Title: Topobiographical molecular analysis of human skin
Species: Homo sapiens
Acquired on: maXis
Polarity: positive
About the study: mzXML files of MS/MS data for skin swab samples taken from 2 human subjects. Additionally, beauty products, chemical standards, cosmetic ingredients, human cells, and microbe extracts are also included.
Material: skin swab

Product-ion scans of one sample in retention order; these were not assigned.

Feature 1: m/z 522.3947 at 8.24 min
115.1110 27
117.0905 19
173.1534 55
174.1555 14
214.1547 21
231.1967 28
233.1714 14
243.1773 26
269.7173 22
270.2222 10
272.1993 12
289.2390 9
298.7438 9
301.7158 9
311.2962 9
330.2390 13
369.2621 11
510.8934 100
511.3927 75
511.8946 42
512.4030 9
513.3688 74
513.8655 54
514.3787 20
519.4065 40
519.9085 45
520.4127 21

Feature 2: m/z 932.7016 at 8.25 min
131.0671 35
140.9662 36
173.1552 36
174.1586 35
218.9149 44
231.1973 80
289.2237 40
309.2751 35
316.2296 38
337.1042 40
350.8871 38
445.2876 36
640.7486 36
673.6766 35
793.4326 47
794.4198 24
877.2632 35
891.6373 100
894.3816 35

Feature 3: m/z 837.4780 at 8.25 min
118.0944 17
171.1414 17
173.1552 19
195.0598 17
221.1326 17
238.0876 21
279.7109 18
284.2647 17
308.2899 19
324.1950 17
338.2550 19
415.2693 18
444.7927 20
497.3579 18
629.4603 17
673.4702 17
717.5087 100
718.5140 66
719.5248 25
735.5184 20
736.5225 27
737.5333 46
738.5366 19
750.3930 24
753.7189 17
817.0905 19
820.6805 18
835.5424 52

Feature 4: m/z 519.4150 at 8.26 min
115.1122 18
117.0908 8
173.1537 36
174.1570 7
175.1344 5
185.1320 4
214.1544 9
231.1957 12
233.1754 6
243.1765 5
269.7197 13
270.2242 8
272.1967 7
289.2372 5
298.7413 8
301.2201 10
327.7612 9
347.2778 5
405.3179 4
510.8936 100
511.3932 60
511.8951 30
512.3942 5
513.3702 40
513.8698 17
514.3697 4

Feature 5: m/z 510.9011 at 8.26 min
115.1127 29
117.0925 16
173.1537 79
174.1564 14
175.1320 17
185.1356 13
214.1565 14
231.1944 37
232.1946 9
233.1741 24
241.1994 9
243.1728 20
269.7203 21
270.2167 11
272.1981 12
291.2198 12
298.7414 10
299.7417 11
301.2174 8
327.7562 10
347.2805 9
365.2984 7
405.3162 9
406.3286 8
463.3600 9
464.8338 7
508.3984 31
510.8939 100

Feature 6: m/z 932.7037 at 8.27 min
102.0684 51
171.1258 68
173.1496 49
252.0482 51
291.2152 51
308.2550 59
331.1841 51
371.2666 78
394.0465 54
519.2919 70
541.3820 51
780.8515 65
794.4322 43
832.5872 57
891.6418 100
892.6533 41
930.5092 57

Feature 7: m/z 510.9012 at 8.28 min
115.1115 41
117.0911 22
173.1539 100
174.1570 15
175.1319 7
185.1344 10
214.1557 22
231.1936 40
232.1965 7
233.1745 26
241.1996 16
243.1767 26
269.7183 42
270.2192 14
272.1960 8
289.2384 18
298.7402 30
299.2401 8
301.2173 8
307.2455 7
327.7608 7
328.2645 7
330.2430 9
347.2788 11
348.2815 10
349.2624 7
405.3166 19
406.3221 7

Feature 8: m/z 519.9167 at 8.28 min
115.1118 18
117.0913 12
173.1538 43
175.1328 5
214.1546 14
231.1964 18
233.1752 11
241.2007 4
243.1772 8
269.7188 14
270.2207 5
272.1964 7
289.2381 9
291.2158 5
298.7406 9
299.2381 5
301.2171 6
327.7630 6
330.2385 5
356.7818 5
359.2615 6
510.8920 100
511.3942 52
511.8954 29
512.4006 7
513.3699 52
513.8729 25
514.3737 12

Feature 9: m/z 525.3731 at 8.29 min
115.1120 14
173.1539 43
174.1567 9
175.1307 5
185.1357 7
214.1538 20
231.1955 8
243.1747 18
272.1916 13
272.6969 11
301.2164 10
301.7200 11
369.2598 7
371.2405 6
427.2939 6
429.2725 6
485.3516 9
487.3214 6
513.3657 25
513.8703 78
514.3727 32
514.8810 7
521.8818 68
522.3848 100
522.8868 77
523.3869 26
525.3662 48

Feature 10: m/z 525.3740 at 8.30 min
115.1129 12
173.1529 19
174.1592 5
175.1341 4
185.1352 11
214.1562 8
231.1912 6
232.1993 6
243.1743 9
272.1917 7
272.6987 11
289.2412 7
301.2184 7
371.2427 4
429.2809 5
513.3722 23
513.8703 32
514.3724 32
514.8739 11
519.8898 5
521.8837 39
522.3834 100
522.5877 4
522.8854 43
523.3868 11

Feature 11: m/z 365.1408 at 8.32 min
164.9331 44
165.0787 38
183.1181 40
227.1778 42
243.0948 100

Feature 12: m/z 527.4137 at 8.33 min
102.0643 5
107.9680 4
115.1134 4
133.0852 7
212.0537 5
230.1632 4
245.1052 5
295.6971 4
319.1884 4
376.2555 5
393.7583 4
399.8175 4
402.3259 5
430.4278 4
438.2380 4
518.8842 15
518.9456 5
519.3896 19
519.5273 4
521.3604 8
521.8635 10
522.3666 5
524.3607 100
524.7939 6
524.8625 69
525.3642 31
525.8682 12

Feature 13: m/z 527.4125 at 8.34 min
99.0421 6
109.0990 9
111.0744 8
115.1104 6
131.0694 6
133.0892 6
141.1150 6
177.1149 5
227.2019 5
229.1480 9
276.9150 5
289.2339 5
325.2520 6
347.7176 6
387.2877 5
395.2196 6
421.2423 5
508.4195 5
518.8920 13
519.3955 26
519.8959 15
521.3620 22
521.8657 6
523.1093 7
524.3605 64
524.8630 100
525.3630 30
525.8640 30

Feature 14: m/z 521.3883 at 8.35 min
115.1110 35
117.0906 15
173.1563 79
185.1326 13
214.1556 15
215.1426 14
231.1972 16
243.1724 15
269.7150 16
289.2373 12
291.2127 12
298.7427 14
299.2462 14
301.2191 10
327.7686 11
347.2752 17
371.2521 11
388.2766 10
505.3333 10
510.8899 100
511.3960 68
511.8979 12
512.3970 13
513.3699 57
513.8748 54
514.3812 17
518.9017 12
519.4097 46

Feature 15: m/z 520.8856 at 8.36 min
115.1118 14
117.0919 21
173.1550 44
174.1586 17
231.1927 13
243.1747 12
270.7086 11
272.1910 11
273.1726 10
289.2349 10
290.2152 10
291.2390 10
298.7339 18
301.7172 10
372.2441 10
446.3412 10
447.2855 12
510.8890 100
511.3896 43
511.8854 16
512.3993 11
512.8469 11
513.3701 42
513.8784 16
514.3837 13
518.0558 10
518.3951 45
518.8932 29

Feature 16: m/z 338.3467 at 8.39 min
97.1007 24
100.0755 22
114.0887 26
143.1247 22
149.1363 23
153.1251 22
153.1583 47
156.1387 48
191.1845 22
192.1782 23
193.1910 24
199.1864 23
212.1993 22
221.2238 18
241.2329 22
252.0290 23
254.2455 17
269.2650 34
297.2922 27
303.3027 100
316.1974 25
320.2975 23
321.3169 53
322.3187 28

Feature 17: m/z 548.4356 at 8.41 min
115.1134 26
117.0912 31
171.1334 12
173.1566 16
175.1385 17
186.9120 11
203.1538 14
231.1930 13
233.1745 19
250.2017 15
269.7209 37
270.2177 24
298.7369 16
301.2163 17
326.2455 13
327.7586 28
328.2545 17
375.1415 12
377.2933 12
537.9893 16
539.8051 12
539.9142 100
540.4122 57
540.9173 40
541.4184 28
542.3864 40
542.8823 43
543.3943 27

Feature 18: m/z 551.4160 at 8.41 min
115.1106 38
117.0888 24
133.1212 20
166.0891 20
173.1536 33
173.1785 20
214.1542 29
231.1965 31
232.1960 30
252.1900 22
269.7202 39
289.2387 24
290.2454 32
298.7431 18
301.2957 18
366.3257 20
369.2563 23
445.3165 22
539.9158 47
540.4157 100
540.9122 66
541.0068 20
542.3912 75
542.8963 80
543.3951 22
548.4279 83
548.9259 99
549.4278 66

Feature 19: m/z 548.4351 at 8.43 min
101.0994 5
115.1111 18
117.0909 15
159.1359 4
173.1539 42
174.1559 14
175.1312 7
214.1552 6
231.1968 8
233.1764 10
243.1738 8
269.7182 6
270.7227 5
272.1968 5
289.2346 4
298.7379 10
328.2610 7
330.2406 5
356.7831 4
465.3615 4
539.5145 4
539.9122 100
540.4113 58
540.9200 21
541.4215 8
542.3892 31
542.8892 20
543.3950 7

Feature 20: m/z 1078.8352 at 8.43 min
173.1485 70
231.1916 70
289.2473 100
337.0749 74
347.2810 63
365.1245 78
367.2703 81
384.7836 70
433.7256 70
447.1773 81
631.5120 74
853.7040 74
1052.9534 74
1061.7939 81
1077.2328 78

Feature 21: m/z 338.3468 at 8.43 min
139.1146 41
139.1451 37
142.9798 37
214.2074 37
268.2595 24
303.3061 69
321.3215 46
338.3423 100

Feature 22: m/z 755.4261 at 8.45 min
109.0678 8
127.0380 7
173.1555 7
233.1803 8
272.1943 9
313.9815 7
320.6929 7
337.1013 10
365.1354 100
366.1380 16
366.2786 7
367.1394 5
413.2527 6
415.2745 8
417.3016 7
497.7597 7
502.6820 7
503.3509 7
531.8946 8
550.3702 7
752.0908 6
753.0595 5

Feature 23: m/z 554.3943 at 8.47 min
115.1125 6
116.1168 4
117.0890 8
173.1538 8
174.1559 4
214.1543 9
231.1950 9
233.1752 6
243.1746 13
272.6959 6
301.2183 6
542.3917 17
542.8922 26
543.3963 23
543.8994 6
550.9041 61
551.4067 100
551.9082 73
552.4065 28

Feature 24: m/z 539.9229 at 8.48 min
115.1125 39
116.1108 9
117.0913 21
173.1534 100
174.1555 15
175.1322 15
185.1341 14
214.1544 22
231.1958 38
232.1994 11
233.1754 28
241.1997 18
243.1761 11
251.1844 14
269.7196 30
270.2225 13
272.1960 19
272.6964 9
289.2366 19
290.2438 8
291.2144 8
298.7391 26
299.2432 8
301.2128 8
309.2297 8
327.7622 16
328.2604 8
347.2778 11

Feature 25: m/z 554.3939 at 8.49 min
115.1112 8
117.0903 4
173.1544 10
185.1348 7
214.1546 10
231.1964 6
243.1749 9
272.1967 5
272.6988 5
289.2402 7
542.3901 11
542.8915 19
543.3951 15
543.8951 7
550.9042 57
551.4051 100
551.9078 58
552.4113 27

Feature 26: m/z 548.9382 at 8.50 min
115.1119 23
117.0918 13
173.1537 46
174.1573 6
175.1318 6
214.1559 6
231.1952 18
233.1738 9
243.1773 11
269.7192 17
270.2202 6
272.1965 8
289.2379 6
298.7408 13
299.2377 4
301.2191 7
327.7632 8
328.2632 6
330.2390 4
347.2791 5
356.7856 4
539.9135 100
540.4150 90
540.9154 30
541.4155 9
542.3894 39
542.8936 21
543.3918 9

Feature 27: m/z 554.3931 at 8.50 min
115.1124 6
173.1534 20
174.1562 6
185.1343 4
214.1555 11
231.1956 7
243.1776 6
272.1920 4
272.6964 5
427.3043 4
542.3907 16
542.8922 27
543.3955 15
543.9025 6
544.3909 4
550.9051 78
551.4058 100
551.9065 49
552.4086 21
554.3864 55

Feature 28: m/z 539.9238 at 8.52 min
115.1115 57
117.0905 26
159.1392 8
173.1536 100
174.1557 9
175.1334 21
193.1451 7
214.1526 18
231.1954 40
232.2007 11
233.1733 28
241.2019 15
243.1779 18
249.2008 11
251.1815 11
269.7189 59
272.1963 19
272.7047 12
289.2348 17
291.2155 11
298.7362 33
299.2406 23
347.2791 22
357.7762 11
367.2869 9
385.8130 8
405.3219 13
480.4016 8

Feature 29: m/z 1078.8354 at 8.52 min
97.0646 37
115.1117 47
117.0941 68
118.0944 37
173.1523 100
175.1315 62
216.8372 33
231.1950 100
232.1966 58
233.1726 32
257.1875 32
259.1265 37
289.2407 47
347.2770 48
405.3144 68
488.0272 35
515.2355 25
552.8871 38
557.3793 33
562.3989 32
569.7686 35
582.4235 33
613.3719 27
639.9639 37
640.4677 25
1061.7827 85
1069.0142 37
1076.7960 93

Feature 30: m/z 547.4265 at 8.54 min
115.1109 15
117.0912 16
173.1543 35
175.1324 10
231.1954 11
232.1997 6
233.1754 7
243.1756 5
269.7184 10
270.2180 5
272.1929 5
289.2383 4
298.7415 11
299.2428 5
327.7638 7
405.3264 4
539.9139 100
540.4156 42
540.9168 26
541.4199 4
542.3913 18
542.8934 11

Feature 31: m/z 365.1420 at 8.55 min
105.0526 100
107.9681 87
141.1151 96
160.1051 100
239.1350 83
295.9367 87
320.8639 91

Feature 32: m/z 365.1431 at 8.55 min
134.9812 91
217.1944 91
243.0969 82
255.2016 95
282.9320 100
363.2594 95

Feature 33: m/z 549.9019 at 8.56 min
115.1140 43
117.0874 11
173.1527 54
175.1321 13
204.1697 10
231.1926 20
233.1711 11
243.1743 16
269.7159 20
272.1996 15
298.7373 15
299.2346 9
301.2156 15
329.9225 10
387.2315 10
396.8811 10
414.8195 9
511.2227 10
539.9133 99
540.4167 100
540.9141 28
542.3917 40
542.8850 34
547.4203 51
547.9205 31
549.8986 54

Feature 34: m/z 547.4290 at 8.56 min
115.1117 22
117.0923 17
118.0987 8
135.0990 8
149.1328 8
173.1517 29
174.1559 8
185.1360 8
214.1570 10
223.1356 9
231.1934 21
233.1749 17
241.1929 9
243.1807 15
272.1921 8
301.2182 8
302.2076 9
327.7629 13
387.2693 9
539.9111 100
540.4148 34
540.9158 25
541.4293 9
541.9192 16
542.3871 24
542.8886 16
545.4032 9
547.4222 38

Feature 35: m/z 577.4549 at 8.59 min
100.0835 18
117.0880 23
173.1541 45
175.1341 35
233.1717 31
249.2059 18
265.1099 21
280.1898 18
289.2291 17
289.2514 18
290.2286 39
299.2439 23
327.7611 26
347.2784 23
365.1320 29
399.2770 17
411.1227 16
429.2736 19
510.8855 27
538.4297 18
554.3883 20
568.9351 100
569.4360 56
569.9294 39
570.4339 21
571.4104 67
571.9133 42
575.3579 28

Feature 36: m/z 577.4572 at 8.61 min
117.0927 10
173.1525 33
176.1439 7
204.1584 8
231.1961 27
233.1715 9
269.7184 17
270.2232 7
270.7234 6
272.1902 7
289.2352 10
291.2171 7
298.7356 16
301.2118 12
308.2374 14
330.2440 7
347.2811 12
356.7857 9
359.2634 8
365.1321 7
568.9354 91
569.4412 100
569.9401 20
570.4426 8
571.4067 19
571.9134 20
572.4099 13
574.5417 9

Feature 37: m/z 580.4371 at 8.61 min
117.0897 19
173.1535 23
174.1543 8
175.1352 14
203.1597 8
214.1552 8
231.1953 13
232.1794 8
233.1741 13
261.1994 13
269.7135 12
270.2218 13
272.1988 15
289.2359 10
298.7457 13
301.2216 13
327.7762 12
330.2400 11
568.9387 43
569.4318 41
569.9417 29
570.4396 11
571.4116 44
571.9175 20
577.4459 66
577.9485 100
578.4500 58
578.6294 9

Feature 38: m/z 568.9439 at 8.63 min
115.1112 61
117.0903 50
173.1531 100
174.1591 29
184.9602 17
185.1306 17
214.1566 41
231.1950 88
233.1745 73
234.1778 22
241.1986 29
243.1765 59
269.7180 60
270.2199 22
289.2352 28
291.2186 25
298.7406 22
299.2442 36
301.2173 45
327.7674 28
328.2576 36
347.2680 18
356.7783 22
366.2871 21
405.3252 26
423.3242 22
463.3633 28
482.3863 18

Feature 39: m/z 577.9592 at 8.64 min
115.1128 18
117.0914 27
173.1540 50
174.1566 5
175.1310 7
185.1345 6
231.1963 18
232.1992 7
233.1754 9
243.1730 7
269.7210 14
289.2352 5
291.2151 6
298.7397 11
299.2436 7
301.7184 5
327.7628 6
328.2650 6
347.2782 8
356.7820 6
405.3217 5
568.9335 100
569.4369 91
569.9368 35
570.4420 11
571.4113 26
571.9155 17
572.9138 6

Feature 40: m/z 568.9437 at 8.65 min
115.1114 60
117.0922 40
173.1541 100
175.1324 33
214.1545 21
231.1955 42
232.1929 16
233.1752 30
241.1946 22
243.1752 23
250.2044 13
251.1891 15
269.7206 93
270.2230 49
272.1972 17
272.6987 12
289.2355 29
298.7401 45
300.2373 13
301.2198 13
327.7631 19
328.2643 16
330.2351 14
347.2781 23
405.3139 25
415.8243 13
463.3603 14
543.3837 13

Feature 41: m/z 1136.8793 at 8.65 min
115.1153 66
117.0931 61
173.1543 100
231.1925 74
289.2330 55
290.2421 74
337.1150 50
347.2726 50
391.8078 53
404.7541 66
455.7738 50
534.3363 50
937.7152 61
1119.8102 84
1133.9031 53

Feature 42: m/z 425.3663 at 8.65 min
153.0993 68
162.9044 68
243.8586 68
245.2017 68
385.2790 100
391.3711 68
423.2025 86
423.3337 71

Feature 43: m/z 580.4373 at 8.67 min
115.1117 14
117.0916 6
173.1538 24
231.1947 8
233.1755 5
243.1760 6
269.7192 7
272.1962 4
298.7398 6
301.2189 5
405.3197 5
568.9340 35
569.4355 41
569.9369 20
570.4406 6
571.4113 29
571.9125 14
572.4144 7
577.4468 83
577.9496 100
578.4500 49

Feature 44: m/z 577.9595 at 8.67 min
115.1122 23
117.0922 15
173.1539 36
175.1337 7
214.1547 4
231.1953 16
233.1744 7
243.1756 6
269.7194 14
272.1961 5
289.2382 5
298.7409 8
301.2172 4
327.7605 8
330.2379 6
347.2791 5
356.7830 6
568.9341 100
569.4363 61
569.9367 30
570.4371 7
571.4121 29
571.9136 16

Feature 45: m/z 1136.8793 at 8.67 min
115.0762 34
115.1093 62
117.0924 100
173.1541 72
175.1311 31
208.9155 34
231.1945 69
233.1703 26
234.1831 33
269.8572 38
289.2296 40
290.8963 40
347.2727 38
366.1472 33
463.3645 55
559.2646 41
581.8811 33
813.6386 33
908.8759 36
1027.6692 43
1105.6660 33
1119.7764 24
1119.8597 48

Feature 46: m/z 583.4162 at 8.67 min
115.1111 10
173.1537 13
214.1559 10
231.1951 5
243.1761 8
272.1957 5
301.2161 5
301.7170 6
571.4106 11
571.9144 24
572.4165 8
572.9115 8
579.9243 76
580.4276 100
580.9275 65
581.4312 26

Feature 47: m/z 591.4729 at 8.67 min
157.1279 26
173.1575 26
189.1476 30
232.2036 30
269.7201 26
289.2381 28
312.7566 27
338.2330 25
381.3438 25
397.2694 30
422.8472 27
505.8337 28
526.8899 25
569.4528 26
579.9022 46
583.4448 83
583.9492 30
584.9305 33
586.0706 30
587.9137 52
588.3204 28
588.4094 83
588.7063 25
588.8870 30
588.9182 100
589.4026 57
589.8776 25

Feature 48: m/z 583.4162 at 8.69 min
115.1131 7
173.1533 16
185.1341 4
214.1558 10
243.1764 9
272.1964 9
330.2359 4
571.4113 11
571.9130 15
572.4156 12
579.9243 72
580.4267 100
580.9279 81
581.4297 25

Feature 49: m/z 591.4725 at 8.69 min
115.1103 28
173.1541 88
191.0252 34
192.0295 28
215.1278 28
227.2078 29
232.2036 30
238.1979 29
246.1865 28
289.2337 28
301.1682 28
481.2810 56
563.1484 29
567.7389 29
568.9358 56
571.4161 34
580.4030 44
580.9051 31
582.7787 31
582.9506 89
583.4469 88
583.9521 30
584.4658 36
587.9092 76
588.4109 46
588.9157 56
589.4083 100
589.9058 34

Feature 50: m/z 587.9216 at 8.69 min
104.1111 21
115.1118 38
123.9378 20
141.0677 20
173.1530 43
207.0061 25
231.1918 21
251.1682 28
280.1935 23
280.6926 24
299.1670 21
309.1980 22
338.1050 22
338.2329 26
342.2816 21
397.2614 21
405.2462 21
437.8427 26
439.2958 20
443.2675 21
457.8772 20
519.3279 36
579.3970 100
579.9052 64
580.3986 38
582.9537 44
583.4504 34
585.4517 32

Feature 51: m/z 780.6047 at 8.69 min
115.0762 55
115.1128 85
116.1129 37
117.0927 51
121.1035 32
173.1518 47
175.1310 30
227.1921 42
229.1418 31
232.2041 30
233.1776 100
255.2366 72
270.2329 38
337.0982 38
338.1062 38
366.2803 57
369.2657 31
385.8060 32
407.2968 31
446.3074 31
476.1839 35
487.3187 28
543.4025 35
692.9308 28
772.0694 73
772.5831 28
774.5289 31
777.0779 31
